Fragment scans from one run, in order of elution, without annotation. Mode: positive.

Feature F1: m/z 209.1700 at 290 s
127.123;100% 128.129;7% 83.086;6% 100.078;5% 147.009;4% 55.058;2% 91.052;2% 111.046;2% 195.110;2% 82.064;1%.

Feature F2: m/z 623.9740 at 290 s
86.097;100% 309.160;84% 480.324;82% 327.165;78% 564.737;75% 463.880;67% 376.220;64% 279.218;62% 72.083;62% 428.217;49% 436.708;49% 401.183;48% 134.048;47% 366.159;46% 499.276;46% 525.643;46% 609.246;45% 226.119;44% 607.364;44% 300.974;42% 619.891;42%.

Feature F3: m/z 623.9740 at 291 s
327.174;100% 86.097;71% 570.946;63% 606.218;57% 390.101;57% 72.082;54% 122.100;53% 428.202;51% 180.086;49% 545.327;43% 134.043;42% 393.161;42% 502.893;42% 607.293;41% 247.144;40% 543.239;40% 610.293;40% 378.233;39% 442.203;38% 487.155;37% 313.110;36% 253.181;35% 272.121;35% 344.121;35% 373.164;35% 581.206;35% 581.274;35% 114.038;34%.

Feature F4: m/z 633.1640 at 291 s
507.148;100% 508.151;12%.

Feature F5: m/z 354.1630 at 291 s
205.087;100% 86.097;33% 135.081;32% 117.071;25% 177.093;22% 163.076;20% 187.077;19% 159.083;19% 290.177;12% 123.044;11% 131.087;10% 149.096;6% 206.090;5% 119.087;5% 163.085;5% 145.066;4% 272.124;4% 133.102;4% 128.105;4% 132.102;4% 283.058;3% 91.057;3% 105.073;3% 143.084;3% 178.095;3% 91.051;3% 109.029;2% 123.054;2%.

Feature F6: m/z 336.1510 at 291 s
205.087;100% 135.079;61% 86.097;58% 159.083;49% 177.088;42% 117.070;35% 163.076;33% 117.079;32% 133.103;32% 149.024;30% 123.046;29% 187.077;26% 131.087;25% 159.128;25% 135.087;24% 177.098;24% 93.073;20% 290.179;19% 163.083;16% 91.054;14% 185.131;13% 143.087;13% 319.246;11% 105.070;11% 115.054;11% 136.086;11% 132.106;11% 161.100;11%.

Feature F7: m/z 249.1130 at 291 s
206.098;100% 133.065;89% 119.086;51% 207.115;48% 193.092;40% 192.081;36% 208.117;36% 107.086;35% 105.069;34% 234.092;33% 91.059;29% 217.087;26% 107.076;26% 130.066;23% 203.112;23% 105.063;22% 181.099;21% 207.098;21% 161.094;21% 108.044;20% 135.118;19% 94.070;18% 191.075;18% 217.098;17% 60.048;17% 193.084;16% 153.072;16% 134.104;16%.

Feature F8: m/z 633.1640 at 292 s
507.149;100% 508.147;17% 508.167;4% 345.116;4% 590.289;3%.

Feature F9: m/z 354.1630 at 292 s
205.087;100% 86.097;32% 135.081;30% 117.071;27% 177.092;23% 163.076;21% 159.082;18% 187.076;16% 131.088;13% 290.174;9% 91.057;9% 206.092;8% 123.046;7% 272.129;6% 128.114;4% 161.099;3% 121.078;3% 107.057;3% 149.098;3% 135.120;3% 128.104;3% 272.164;3% 262.181;3% 109.030;2% 118.072;2% 133.100;2% 145.066;2% 69.069;2%.

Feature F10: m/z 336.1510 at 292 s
135.081;100% 86.098;71% 205.082;64% 159.081;63% 163.074;43% 117.068;42% 205.091;42% 206.095;35% 177.093;34% 166.163;34% 149.023;32% 119.087;32% 187.075;30% 91.059;29% 131.092;28% 117.075;26% 123.045;23% 149.098;22% 131.083;22% 91.051;21% 151.094;19% 145.064;19% 151.105;17% 129.075;15% 138.134;15% 176.106;14% 150.132;14% 290.174;14%.

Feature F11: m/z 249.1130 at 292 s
91.055;100% 121.107;100% 193.092;81% 135.081;78% 206.098;75% 207.103;72% 180.085;70% 203.144;62% 168.085;60% 149.099;56% 191.075;55% 93.068;52% 109.109;51% 220.076;49% 145.101;49% 142.073;47% 103.062;45% 133.062;43% 93.074;42% 133.104;38% 222.130;36% 133.070;36% 119.081;35% 94.069;34% 205.172;33% 143.026;32% 149.074;32% 208.105;30%.

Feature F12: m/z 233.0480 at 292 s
151.123;100% 69.046;85% 151.133;36% 203.038;26% 91.059;21% 178.075;19% 134.061;15% 117.068;12% 65.045;12% 79.057;10% 151.008;9% 117.073;8% 107.051;8% 143.084;8% 144.090;8% 147.094;8% 178.082;8% 131.088;7% 131.052;7% 146.105;7% 83.088;7% 80.025;7% 130.073;7% 77.040;6% 108.087;6% 159.100;6% 173.143;6% 207.081;6%.

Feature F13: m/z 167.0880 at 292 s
80.051;100% 94.067;98% 77.039;48% 82.061;43% 95.063;43% 127.057;35% 79.058;33% 139.125;31% 79.053;30% 91.057;27% 84.966;24% 67.044;24% 82.052;22% 139.060;22% 91.052;21% 96.074;21% 140.047;20% 68.052;19% 107.081;19% 95.072;19% 82.067;18% 127.049;18% 97.076;18% 108.085;18% 84.958;16% 95.089;16% 167.091;15% 122.061;15%.

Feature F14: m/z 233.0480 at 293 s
69.045;100% 151.129;63% 151.119;58% 152.130;8% 145.111;6% 91.056;5% 108.083;5% 152.122;5% 70.042;4% 132.082;4% 159.118;4% 105.070;4% 131.080;3% 115.055;3% 130.083;3% 173.131;3% 159.108;3% 173.072;3% 79.054;3% 131.055;3% 135.118;3% 146.062;3% 187.077;3% 187.109;3% 158.071;3% 108.057;2% 105.077;2% 146.113;2%.

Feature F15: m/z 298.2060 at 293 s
180.139;100% 198.150;56% 145.105;10% 181.144;8% 171.122;8% 170.120;7% 152.143;7% 199.150;5% 135.116;5% 147.046;4% 181.104;4% 91.054;4% 95.094;4% 162.129;3% 98.023;3% 81.073;3% 107.093;3% 88.040;3% 93.070;3% 134.103;2% 180.104;2% 160.108;2% 100.112;2% 119.047;2% 121.104;2% 216.156;2% 99.026;2% 197.133;2%.

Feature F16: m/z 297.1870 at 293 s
170.119;100% 180.139;83% 169.135;64% 180.102;47% 198.150;45% 98.024;42% 215.140;28% 83.088;22% 156.103;20% 88.038;18% 155.119;17% 142.122;16% 126.128;15% 237.199;14% 100.111;13% 251.213;12% 147.044;12% 88.045;10% 100.118;9% 171.121;8% 156.114;7% 197.133;6% 119.051;5% 135.117;5% 152.142;5% 115.049;4% 251.223;4% 145.107;4%.

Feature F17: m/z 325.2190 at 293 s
198.149;100% 98.061;16% 225.160;15% 199.154;8% 116.072;8% 143.082;3% 100.112;3% 226.159;1% 179.107;1%.

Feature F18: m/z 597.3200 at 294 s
543.306;100% 190.123;96% 579.329;58% 561.321;37% 108.080;26% 544.309;24% 580.328;24% 562.327;14% 191.128;8% 108.089;7% 81.072;4% 562.306;4% 226.143;3% 545.325;3% 191.118;3% 208.036;3% 81.079;2% 241.199;2% 519.122;2% 205.096;2% 539.198;2% 580.397;2% 172.136;2% 461.250;2% 213.107;2% 271.128;2% 205.089;2% 230.121;2%.

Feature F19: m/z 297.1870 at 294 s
169.134;100% 215.141;60% 170.118;41% 156.102;39% 180.138;35% 251.213;32% 126.129;23% 142.124;21% 198.149;20% 98.025;20% 100.113;20% 180.098;16% 147.047;16% 83.087;15% 180.109;13% 155.118;12% 74.024;9% 115.051;8% 88.039;8% 237.194;7% 133.060;7% 170.134;7% 198.113;6% 170.140;5% 98.061;4% 145.107;4% 216.103;4% 252.222;3%.

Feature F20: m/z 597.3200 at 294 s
190.124;100% 543.306;90% 579.327;66% 108.081;35% 544.310;26% 561.316;24% 562.321;13% 580.328;12% 580.348;11% 561.334;7% 191.132;4% 191.122;4% 81.075;4% 336.189;3% 290.179;3% 126.056;2% 226.148;2% 244.164;2% 108.044;2% 448.242;2% 459.201;2% 554.424;2% 109.083;2% 554.444;1% 537.401;1% 208.132;1% 467.330;1% 510.103;1%.

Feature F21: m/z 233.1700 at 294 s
151.124;100% 69.045;68% 152.125;4% 83.086;2%.

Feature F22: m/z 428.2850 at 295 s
114.092;100% 210.149;22% 266.211;16% 166.125;11% 228.160;6% 265.234;5% 100.112;5% 161.060;5% 184.136;5% 227.178;4% 283.241;4% 115.096;4% 117.071;3% 410.305;3% 300.265;3% 279.211;3% 182.157;3% 393.275;3% 297.220;3% 133.064;3% 267.213;2% 131.118;2% 284.245;2% 149.101;2% 131.125;2% 209.167;1% 115.090;1% 112.116;1%.

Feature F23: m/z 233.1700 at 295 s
151.123;100% 69.045;75% 152.130;6% 83.087;2%.

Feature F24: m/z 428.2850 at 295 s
114.092;100% 210.149;35% 266.212;31% 166.124;14% 228.163;8% 283.242;6% 265.225;6% 245.189;5% 131.118;4% 428.286;4% 161.056;4% 393.282;4% 279.209;4% 227.179;4% 184.134;4% 167.121;4% 300.269;3% 128.075;3% 182.150;3% 100.110;3% 297.220;3% 138.128;3% 115.097;3% 298.214;2% 161.068;2% 209.165;2% 410.304;2% 284.227;2%.

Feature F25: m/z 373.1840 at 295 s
89.060;100% 177.114;65% 331.241;60% 144.079;56% 240.112;56% 136.071;55% 233.181;55% 133.088;47% 215.111;43% 274.140;42% 317.144;40% 355.240;39% 144.086;35% 223.075;35% 371.148;35% 145.070;34% 87.042;32% 312.143;32% 329.229;32% 162.063;32% 259.124;32% 280.062;32% 241.095;31% 116.052;31% 79.058;30% 292.152;29% 133.072;28% 295.146;28%.

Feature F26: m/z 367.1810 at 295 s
367.176;100% 286.107;76% 286.138;57% 261.139;51% 123.050;46% 261.188;44% 286.149;43% 169.055;37% 237.127;34% 350.199;34% 269.201;30% 305.212;30% 191.095;29% 350.235;29% 148.098;28% 265.138;27% 145.106;26% 153.056;24% 121.063;23% 251.188;22% 185.069;21% 268.133;20% 107.085;20% 131.083;20% 331.182;20% 197.096;19% 280.108;19% 119.090;18%.

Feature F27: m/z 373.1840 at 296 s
292.165;100% 133.086;84% 89.061;84% 144.069;65% 212.111;62% 338.155;57% 338.141;48% 189.169;47% 276.108;46% 291.170;46% 373.186;45% 215.120;45% 291.144;44% 164.072;43% 259.116;38% 247.160;36% 132.078;35% 146.060;35% 267.060;35% 251.188;34% 210.165;31% 274.116;31% 263.100;30% 277.996;30% 355.203;30% 332.159;29% 153.046;28% 210.086;28%.

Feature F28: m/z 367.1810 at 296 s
286.146;100% 349.201;35% 268.095;32% 286.160;30% 285.179;28% 126.133;26% 238.128;23% 286.109;21% 349.255;19% 198.143;18% 304.176;17% 155.093;16% 180.067;16% 349.286;16% 107.085;15% 176.106;15% 163.110;15% 239.113;15% 305.211;14% 139.081;13% 280.161;13% 151.076;13% 179.088;13% 186.077;13% 267.134;13% 268.125;13% 321.117;13% 86.095;12%.

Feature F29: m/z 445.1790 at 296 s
333.080;100% 334.083;8% 313.167;3% 335.096;2% 201.043;1% 201.033;1%.

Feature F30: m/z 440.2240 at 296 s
97.029;100% 85.029;74% 115.038;67% 127.041;65% 145.047;45% 133.055;32% 133.048;29% 73.031;28% 69.074;17% 111.119;17% 163.061;16% 121.103;16% 256.227;16% 145.055;16% 210.154;13% 342.204;12% 241.066;12% 128.043;11% 111.049;10% 394.239;10% 111.042;10% 109.032;10% 340.169;10% 223.057;9% 109.025;9% 99.047;9% 205.059;9% 245.157;9%.

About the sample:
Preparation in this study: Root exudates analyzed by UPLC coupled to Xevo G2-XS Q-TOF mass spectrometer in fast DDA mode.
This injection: run type: pooled QC
Dataset: CoverCrop RootExudates LCMS/MS DDA
